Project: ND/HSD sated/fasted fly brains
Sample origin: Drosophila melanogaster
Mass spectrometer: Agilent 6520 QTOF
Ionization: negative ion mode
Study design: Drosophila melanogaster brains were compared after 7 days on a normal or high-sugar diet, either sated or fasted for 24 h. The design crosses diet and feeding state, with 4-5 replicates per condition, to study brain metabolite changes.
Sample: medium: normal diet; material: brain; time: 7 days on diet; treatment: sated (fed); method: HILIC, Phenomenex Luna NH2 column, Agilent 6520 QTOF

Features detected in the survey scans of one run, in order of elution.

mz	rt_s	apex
174.970	1142	1.7e3
159.021	1142	7.8e2
192.913	1142	7.7e2
368.068	1143	2.5e3
145.108	1143	1.7e3
198.963	1143	8.8e2
619.329	1143	7.9e2
538.959	1145	7.8e2
307.005	1145	7.2e2
259.027	1146	2.3e3
258.931	1146	1.8e3
343.027	1146	1.5e3
400.972	1146	1.4e3
396.869	1146	9.9e2
292.898	1147	2.5e3
274.901	1147	2.2e3
136.940	1147	2.2e3
337.902	1147	8.3e2
348.906	1149	1.5e3
314.867	1149	1.4e3
356.993	1149	1.2e3
621.336	1149	8.2e2
426.088	1149	7.9e2
426.885	1149	7.3e2
290.874	1150	2.3e3
409.192	1150	8.3e2
255.237	1150	7.9e2
356.989	1151	1.4e3
400.967	1151	1.1e3
1002.919	1152	1.6e3
175.936	1152	1.1e3
174.040	1153	2.8e3
254.907	1153	1.8e3
278.910	1153	1.1e3
422.973	1153	9.4e2
368.813	1154	8.4e2
524.051	1155	8.8e2
171.140	1155	7.9e2
157.122	1156	1.6e3
145.098	1156	1.2e3
